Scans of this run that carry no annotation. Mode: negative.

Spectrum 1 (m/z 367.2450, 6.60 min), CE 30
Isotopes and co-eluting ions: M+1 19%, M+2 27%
top, 60-100%: 298.122.

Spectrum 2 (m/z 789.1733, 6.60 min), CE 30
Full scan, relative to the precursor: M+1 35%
top, 60-100%: 283.264	281.250	116.929. high, 25-60%: 279.234	152.996. mid, 5-25%: 291.183	381.210	225.988	583.116	86.862.

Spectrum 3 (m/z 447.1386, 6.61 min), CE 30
top, 60-100%: 393.197	269.035. mid, 5-25%: 394.200. low, 0-5%: 310.216	385.420	270.037	225.012	195.980	193.207.

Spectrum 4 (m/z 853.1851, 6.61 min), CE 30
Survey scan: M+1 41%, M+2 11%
top, 60-100%: 196.896. high, 25-60%: 255.231	178.885	251.938.

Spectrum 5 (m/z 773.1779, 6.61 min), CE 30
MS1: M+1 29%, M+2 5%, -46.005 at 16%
top, 60-100%: 281.250. high, 25-60%: 283.265. mid, 5-25%: 196.896	487.096	282.253	507.103	116.929	567.121	641.000	467.089.

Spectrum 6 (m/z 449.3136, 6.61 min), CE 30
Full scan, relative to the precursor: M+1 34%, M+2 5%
top, 60-100%: 393.195. high, 25-60%: 395.195	271.034. mid, 5-25%: 215.017.

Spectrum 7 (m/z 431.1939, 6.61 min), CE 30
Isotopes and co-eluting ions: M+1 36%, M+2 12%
top, 60-100%: 431.195. high, 25-60%: 178.911. mid, 5-25%: 413.184	162.917	177.904. low, 0-5%: 384.145	192.928.

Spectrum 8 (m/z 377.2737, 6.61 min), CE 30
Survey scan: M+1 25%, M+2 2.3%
top, 60-100%: 245.084	333.227. high, 25-60%: 129.876	52.945.

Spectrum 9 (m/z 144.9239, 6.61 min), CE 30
top, 60-100%: 100.934. mid, 5-25%: 64.941	94.073.

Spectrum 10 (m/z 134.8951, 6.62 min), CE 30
top, 60-100%: 134.895. low, 0-5%: 134.869	134.917	134.922	134.940.

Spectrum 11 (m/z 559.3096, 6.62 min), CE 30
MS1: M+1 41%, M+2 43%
top, 60-100%: 391.236. high, 25-60%: 499.355	278.923	231.899	61.989	96.886.

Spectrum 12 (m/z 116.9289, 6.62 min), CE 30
top, 60-100%: 116.929. low, 0-5%: 99.926.

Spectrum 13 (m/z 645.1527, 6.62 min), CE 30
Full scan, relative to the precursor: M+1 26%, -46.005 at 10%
top, 60-100%: 627.523	512.169. high, 25-60%: 513.170	419.091	525.230. mid, 5-25%: 359.067	399.085	588.275	391.463	511.165.

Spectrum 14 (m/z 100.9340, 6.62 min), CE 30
top, 60-100%: 100.934. low, 0-5%: 73.030	78.008.

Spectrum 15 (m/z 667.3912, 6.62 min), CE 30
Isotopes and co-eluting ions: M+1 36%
top, 60-100%: 667.390. low, 0-5%: 154.944	241.004	411.186	595.433.

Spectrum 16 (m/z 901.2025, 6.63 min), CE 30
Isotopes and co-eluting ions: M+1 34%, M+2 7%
top, 60-100%: 595.116	615.123	555.102	575.110	535.096. high, 25-60%: 515.088	635.130	675.143	655.136	695.146.

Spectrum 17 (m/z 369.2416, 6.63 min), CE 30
top, 60-100%: 323.156	168.990. high, 25-60%: 209.068	137.895	161.109.

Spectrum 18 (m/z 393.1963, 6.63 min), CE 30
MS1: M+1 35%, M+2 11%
top, 60-100%: 393.197. low, 0-5%: 375.186	347.013	335.120.

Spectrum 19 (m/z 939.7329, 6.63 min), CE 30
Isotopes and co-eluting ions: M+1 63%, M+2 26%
top, 60-100%: 116.929. high, 25-60%: 735.871	111.184	299.210.

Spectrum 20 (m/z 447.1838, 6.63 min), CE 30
top, 60-100%: 269.035. high, 25-60%: 393.198. mid, 5-25%: 394.201	270.034	254.141.

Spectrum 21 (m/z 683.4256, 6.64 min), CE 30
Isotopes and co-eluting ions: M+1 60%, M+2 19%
top, 60-100%: 505.322. mid, 5-25%: 506.325.

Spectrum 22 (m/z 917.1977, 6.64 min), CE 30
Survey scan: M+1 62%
top, 60-100%: 116.929. high, 25-60%: 571.102	545.082	631.118	651.131	485.062	611.120	525.080	691.149.

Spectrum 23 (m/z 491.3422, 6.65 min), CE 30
top, 60-100%: 433.265. mid, 5-25%: 434.267.

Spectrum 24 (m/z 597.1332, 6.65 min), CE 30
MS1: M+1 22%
top, 60-100%: 551.315	419.269	506.325	464.282. high, 25-60%: 461.103	465.277	178.076	544.681	368.976	103.970.

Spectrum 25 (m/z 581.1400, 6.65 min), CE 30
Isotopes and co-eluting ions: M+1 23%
top, 60-100%: 535.139	534.139. high, 25-60%: 255.234	279.235	152.997	355.076	116.929	375.084	61.989. mid, 5-25%: 395.090.

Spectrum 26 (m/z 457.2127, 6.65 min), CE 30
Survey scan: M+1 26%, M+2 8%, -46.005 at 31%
top, 60-100%: 393.188	392.239	410.247. high, 25-60%: 411.246. mid, 5-25%: 235.085	347.329.

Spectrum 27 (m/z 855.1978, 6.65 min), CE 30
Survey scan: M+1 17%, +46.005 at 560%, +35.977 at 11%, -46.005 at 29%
top, 60-100%: 303.235	795.644. high, 25-60%: 283.265	168.044. mid, 5-25%: 196.896	304.237	549.116	259.244	747.446	178.886.

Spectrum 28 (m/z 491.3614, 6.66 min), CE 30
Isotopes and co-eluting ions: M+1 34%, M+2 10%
top, 60-100%: 433.265. mid, 5-25%: 434.266.

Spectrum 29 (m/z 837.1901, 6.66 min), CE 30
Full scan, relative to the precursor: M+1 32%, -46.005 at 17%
top, 60-100%: 551.112	531.103	511.099	571.119	491.090	611.129	591.124	631.135. high, 25-60%: 451.080	786.659.

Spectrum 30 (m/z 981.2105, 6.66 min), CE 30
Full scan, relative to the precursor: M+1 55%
top, 60-100%: 255.234	279.234. high, 25-60%: 280.237	281.248	655.116. mid, 5-25%: 277.220	282.252	635.114	256.237	675.122.

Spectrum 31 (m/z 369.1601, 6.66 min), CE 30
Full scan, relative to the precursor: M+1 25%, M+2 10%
top, 60-100%: 323.155	168.990	209.069. high, 25-60%: 323.334	116.010.

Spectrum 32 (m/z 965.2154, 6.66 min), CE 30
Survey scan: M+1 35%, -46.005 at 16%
top, 60-100%: 619.114	639.122	599.109	659.131	579.101	679.136	699.143. high, 25-60%: 559.094	719.142	519.080.

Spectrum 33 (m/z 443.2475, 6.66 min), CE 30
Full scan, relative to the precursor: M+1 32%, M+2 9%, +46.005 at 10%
top, 60-100%: 359.155. high, 25-60%: 427.218. mid, 5-25%: 428.223	360.158	182.059	287.129	167.035	219.069	411.222	443.251.

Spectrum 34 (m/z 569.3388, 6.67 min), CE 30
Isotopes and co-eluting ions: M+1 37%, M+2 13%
top, 60-100%: 391.235. mid, 5-25%: 392.238. low, 0-5%: 523.333.

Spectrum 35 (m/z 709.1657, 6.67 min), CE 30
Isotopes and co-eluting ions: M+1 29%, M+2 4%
top, 60-100%: 241.218. high, 25-60%: 443.091	523.111	463.100	388.969	423.081	242.222	403.080	583.300	255.234.

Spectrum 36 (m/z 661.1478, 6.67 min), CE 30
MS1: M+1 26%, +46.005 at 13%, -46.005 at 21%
top, 60-100%: 511.169. high, 25-60%: 255.234	241.218	529.181. mid, 5-25%: 269.249	271.063	152.996	250.264	227.202	607.586.

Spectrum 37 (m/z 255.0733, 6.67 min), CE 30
top, 60-100%: 196.149	223.925	182.844.

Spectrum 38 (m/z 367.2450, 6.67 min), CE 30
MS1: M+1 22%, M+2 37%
top, 60-100%: 349.170. high, 25-60%: 299.260. mid, 5-25%: 349.281	298.124	52.040	130.873.

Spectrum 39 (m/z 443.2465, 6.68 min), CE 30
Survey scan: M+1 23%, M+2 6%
top, 60-100%: 359.155. high, 25-60%: 427.218. mid, 5-25%: 428.223	360.157	287.130	167.035	411.221	219.067.

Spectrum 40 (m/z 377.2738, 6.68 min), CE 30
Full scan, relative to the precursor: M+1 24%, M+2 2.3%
top, 60-100%: 245.963	170.399	51.659.

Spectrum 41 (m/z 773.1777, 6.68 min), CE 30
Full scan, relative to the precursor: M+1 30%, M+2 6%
top, 60-100%: 281.250. high, 25-60%: 283.265. mid, 5-25%: 196.896	282.253	178.886	309.280	116.929	641.002	168.044	507.104.

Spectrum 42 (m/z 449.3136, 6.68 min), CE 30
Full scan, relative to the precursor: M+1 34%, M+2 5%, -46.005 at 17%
top, 60-100%: 271.032. high, 25-60%: 220.099	269.034	60.060	170.020	190.850.

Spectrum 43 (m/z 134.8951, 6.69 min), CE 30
top, 60-100%: 134.895. low, 0-5%: 134.869	134.922	134.917	134.940	134.048.

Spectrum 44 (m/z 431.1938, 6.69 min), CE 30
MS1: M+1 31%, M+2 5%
top, 60-100%: 431.195. mid, 5-25%: 178.911	413.180	162.917	177.903. low, 0-5%: 299.026	341.074	286.131	160.901	100.934.

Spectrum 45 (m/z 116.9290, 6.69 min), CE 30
top, 60-100%: 116.929. low, 0-5%: 99.926.

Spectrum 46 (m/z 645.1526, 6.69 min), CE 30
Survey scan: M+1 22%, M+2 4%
top, 60-100%: 627.523. high, 25-60%: 512.173	513.173. mid, 5-25%: 399.083	511.166	508.317	170.172	124.881	255.234	479.109.

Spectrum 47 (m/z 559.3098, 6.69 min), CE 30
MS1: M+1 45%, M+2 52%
top, 60-100%: 391.237	184.969. high, 25-60%: 370.383	159.045.

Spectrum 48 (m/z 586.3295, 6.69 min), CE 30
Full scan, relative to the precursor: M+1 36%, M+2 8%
top, 60-100%: 61.989. high, 25-60%: 419.053	159.085. mid, 5-25%: 461.099	541.256.

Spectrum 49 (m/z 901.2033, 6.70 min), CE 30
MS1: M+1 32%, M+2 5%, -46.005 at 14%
top, 60-100%: 116.929	575.109	595.117	555.104	615.121	535.096	675.142	515.089	635.128. high, 25-60%: 655.134.

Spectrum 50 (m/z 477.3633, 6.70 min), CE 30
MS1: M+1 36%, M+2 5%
top, 60-100%: 477.367. low, 0-5%: 53.041	96.960.

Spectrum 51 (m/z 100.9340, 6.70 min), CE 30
top, 60-100%: 100.934. low, 0-5%: 73.030	59.014.

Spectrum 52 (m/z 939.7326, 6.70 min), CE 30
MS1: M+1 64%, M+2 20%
top, 60-100%: 116.929. mid, 5-25%: 279.233	281.248	543.211	477.363	255.233	241.218	385.377	101.025	930.392.

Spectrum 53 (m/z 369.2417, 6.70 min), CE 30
top, 60-100%: 323.156	323.334. high, 25-60%: 247.219	50.039.

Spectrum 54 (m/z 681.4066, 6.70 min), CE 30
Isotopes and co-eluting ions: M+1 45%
top, 60-100%: 681.406. low, 0-5%: 383.355	438.398	337.350	424.380	426.399	116.929	241.002	265.216	89.050.

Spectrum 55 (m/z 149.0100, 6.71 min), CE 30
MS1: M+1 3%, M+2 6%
top, 60-100%: 149.010. low, 0-5%: 41.999	106.006	85.919.

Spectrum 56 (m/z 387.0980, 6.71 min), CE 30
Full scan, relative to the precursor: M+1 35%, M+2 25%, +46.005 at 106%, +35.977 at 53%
top, 60-100%: 352.326	163.086	165.041	67.026	71.961	120.101	50.980.

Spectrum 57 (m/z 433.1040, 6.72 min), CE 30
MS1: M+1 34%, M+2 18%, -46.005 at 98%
top, 60-100%: 295.346	125.023	253.912	164.936.

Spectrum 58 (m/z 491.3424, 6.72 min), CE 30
top, 60-100%: 433.265. mid, 5-25%: 434.267.

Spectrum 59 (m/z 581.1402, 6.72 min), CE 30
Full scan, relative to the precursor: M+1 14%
top, 60-100%: 279.234	152.996	255.234. high, 25-60%: 535.138	534.141. mid, 5-25%: 281.249	116.929	280.238	355.075	61.989.

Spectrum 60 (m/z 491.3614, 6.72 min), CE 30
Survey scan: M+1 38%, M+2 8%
top, 60-100%: 433.265. mid, 5-25%: 434.266.

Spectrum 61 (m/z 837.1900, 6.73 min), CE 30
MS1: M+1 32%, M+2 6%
top, 60-100%: 551.109	283.263	116.929	531.106	269.250	241.012	571.118	491.091	152.997	786.664.

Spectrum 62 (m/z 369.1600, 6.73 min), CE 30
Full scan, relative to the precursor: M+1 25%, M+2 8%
top, 60-100%: 323.155	168.990	323.335. high, 25-60%: 209.067	222.770	233.081	348.877.

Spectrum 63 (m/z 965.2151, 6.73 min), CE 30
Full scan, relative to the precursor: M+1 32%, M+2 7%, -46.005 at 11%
top, 60-100%: 659.127	599.109	619.113	639.121	579.098	679.136. high, 25-60%: 699.144	116.929	539.090	559.099.

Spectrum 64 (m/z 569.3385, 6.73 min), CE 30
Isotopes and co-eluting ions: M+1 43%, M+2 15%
top, 60-100%: 391.235. mid, 5-25%: 392.238. low, 0-5%: 523.333.

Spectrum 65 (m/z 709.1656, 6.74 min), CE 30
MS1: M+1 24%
top, 60-100%: 241.218	242.222	255.234. high, 25-60%: 541.253	256.238	583.299	152.997. mid, 5-25%: 388.967	443.087	423.083.

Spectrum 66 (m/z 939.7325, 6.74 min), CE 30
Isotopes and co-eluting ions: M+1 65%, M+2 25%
top, 60-100%: 116.929. high, 25-60%: 640.977	174.880	686.397	116.940.

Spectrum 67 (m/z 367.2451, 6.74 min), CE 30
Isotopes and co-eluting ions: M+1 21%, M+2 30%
top, 60-100%: 323.298.

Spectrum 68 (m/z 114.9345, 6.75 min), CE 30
top, 60-100%: 114.935. low, 0-5%: 97.932	71.014	91.966.

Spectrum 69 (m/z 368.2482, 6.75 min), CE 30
top, 60-100%: 168.990. high, 25-60%: 323.153	68.065	54.000	238.291	233.083	55.904.

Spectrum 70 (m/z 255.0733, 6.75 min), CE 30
top, 60-100%: 82.509	50.349	116.323	143.863	102.146.

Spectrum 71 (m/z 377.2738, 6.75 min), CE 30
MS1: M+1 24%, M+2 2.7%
top, 60-100%: 253.469	310.105	273.676	56.560	83.531	77.081	70.759.

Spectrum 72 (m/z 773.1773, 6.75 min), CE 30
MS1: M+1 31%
top, 60-100%: 281.249. mid, 5-25%: 283.265	196.895	282.252	309.281	641.000	178.885	116.929	168.044.

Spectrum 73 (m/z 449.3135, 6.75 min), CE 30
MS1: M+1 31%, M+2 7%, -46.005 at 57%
top, 60-100%: 449.312	271.033. mid, 5-25%: 254.737	187.773.

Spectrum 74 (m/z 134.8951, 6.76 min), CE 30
top, 60-100%: 134.895. low, 0-5%: 134.867	134.048	134.922	134.917	134.940.

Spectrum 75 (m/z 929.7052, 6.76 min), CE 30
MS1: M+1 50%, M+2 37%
top, 60-100%: 116.929. mid, 5-25%: 117.929	99.926.

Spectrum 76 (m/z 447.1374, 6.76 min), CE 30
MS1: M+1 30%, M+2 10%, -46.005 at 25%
top, 60-100%: 269.035. mid, 5-25%: 270.037	225.009. low, 0-5%: 237.740	122.047.

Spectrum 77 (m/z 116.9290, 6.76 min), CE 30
top, 60-100%: 116.929. low, 0-5%: 99.926.

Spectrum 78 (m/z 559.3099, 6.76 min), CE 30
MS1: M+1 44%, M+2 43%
top, 60-100%: 391.235. high, 25-60%: 559.310	78.043. mid, 5-25%: 225.186	182.122	108.986	77.922.

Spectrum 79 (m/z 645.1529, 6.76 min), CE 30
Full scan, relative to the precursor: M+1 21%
top, 60-100%: 627.523. mid, 5-25%: 512.170	513.167	511.171	255.235	152.997. low, 0-5%: 279.233	399.084	425.198	78.960.

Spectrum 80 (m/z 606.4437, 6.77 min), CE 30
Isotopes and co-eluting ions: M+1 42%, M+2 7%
top, 60-100%: 606.443. low, 0-5%: 257.213	255.233	177.785.

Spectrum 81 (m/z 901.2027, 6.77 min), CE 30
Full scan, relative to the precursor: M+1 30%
top, 60-100%: 116.929. high, 25-60%: 595.117	840.522	575.107	535.095	841.524	675.143	515.088	555.102	615.122.

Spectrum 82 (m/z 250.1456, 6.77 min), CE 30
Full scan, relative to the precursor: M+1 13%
top, 60-100%: 250.146. low, 0-5%: 250.077	250.214	250.056	250.257.

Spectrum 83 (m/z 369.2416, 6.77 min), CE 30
top, 60-100%: 168.990	323.333	323.156. high, 25-60%: 218.989	80.030	265.043	269.168	362.684.

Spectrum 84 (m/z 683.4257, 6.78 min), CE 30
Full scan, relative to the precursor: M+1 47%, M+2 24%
top, 60-100%: 505.322. mid, 5-25%: 506.323.

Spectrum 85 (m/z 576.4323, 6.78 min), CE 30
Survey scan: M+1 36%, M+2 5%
top, 60-100%: 576.432. mid, 5-25%: 96.960. low, 0-5%: 64.049	444.088	425.196	269.249.

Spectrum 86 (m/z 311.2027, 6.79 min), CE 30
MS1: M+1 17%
top, 60-100%: 311.203. high, 25-60%: 149.098.

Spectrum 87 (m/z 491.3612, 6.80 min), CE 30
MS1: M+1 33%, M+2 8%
top, 60-100%: 433.265. mid, 5-25%: 434.266. low, 0-5%: 96.961.

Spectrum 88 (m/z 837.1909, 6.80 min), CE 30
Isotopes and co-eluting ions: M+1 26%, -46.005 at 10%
top, 60-100%: 269.249	283.263	116.929	241.012. high, 25-60%: 152.997	786.662	281.250	255.235	282.254	818.322.

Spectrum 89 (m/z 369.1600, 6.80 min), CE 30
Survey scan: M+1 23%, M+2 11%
top, 60-100%: 168.990	323.155. high, 25-60%: 323.334. mid, 5-25%: 209.069	102.018.

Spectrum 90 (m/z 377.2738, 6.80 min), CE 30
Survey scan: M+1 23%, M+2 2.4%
top, 60-100%: 283.264	122.778	147.236	180.242	149.700	199.861.

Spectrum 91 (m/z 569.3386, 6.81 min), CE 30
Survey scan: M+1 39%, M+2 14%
top, 60-100%: 391.235. mid, 5-25%: 392.238. low, 0-5%: 523.332.

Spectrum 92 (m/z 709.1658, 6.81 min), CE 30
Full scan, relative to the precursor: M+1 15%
top, 60-100%: 241.218	242.222. high, 25-60%: 255.234	279.234	152.997	583.302	256.237. mid, 5-25%: 388.970	541.256	253.219.

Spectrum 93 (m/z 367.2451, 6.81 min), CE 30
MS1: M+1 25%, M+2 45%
top, 60-100%: 323.298. high, 25-60%: 53.065	184.192.

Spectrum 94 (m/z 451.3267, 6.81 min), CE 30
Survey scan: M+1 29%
top, 60-100%: 451.327. low, 0-5%: 255.235	80.920	174.798.

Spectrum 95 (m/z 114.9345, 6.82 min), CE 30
top, 60-100%: 114.935. low, 0-5%: 97.932	71.014.

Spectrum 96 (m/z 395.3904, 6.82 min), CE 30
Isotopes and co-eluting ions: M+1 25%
top, 60-100%: 395.391. mid, 5-25%: 261.078.

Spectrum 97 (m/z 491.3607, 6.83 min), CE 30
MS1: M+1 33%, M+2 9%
top, 60-100%: 434.267	435.264. high, 25-60%: 96.960. mid, 5-25%: 54.928	433.264	436.264. low, 0-5%: 103.963	366.874	60.946.

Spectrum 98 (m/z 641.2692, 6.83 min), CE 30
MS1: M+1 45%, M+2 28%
top, 60-100%: 463.276	116.929	505.323. mid, 5-25%: 506.327	425.200	464.278	470.214	508.328	471.215	463.097.

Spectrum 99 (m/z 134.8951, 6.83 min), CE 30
top, 60-100%: 134.895. low, 0-5%: 134.866	134.048	134.940	134.917	134.922.

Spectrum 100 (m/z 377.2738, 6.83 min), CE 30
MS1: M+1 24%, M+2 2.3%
top, 60-100%: 224.891	296.259	173.144	156.098	162.922.

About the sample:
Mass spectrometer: Thermo Orbitrap Exploris 120
Group: thermophile
Material: sterilized milk culture
Treatment: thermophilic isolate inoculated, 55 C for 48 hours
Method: negative ion mode
Strain: isolate FR1
Sample: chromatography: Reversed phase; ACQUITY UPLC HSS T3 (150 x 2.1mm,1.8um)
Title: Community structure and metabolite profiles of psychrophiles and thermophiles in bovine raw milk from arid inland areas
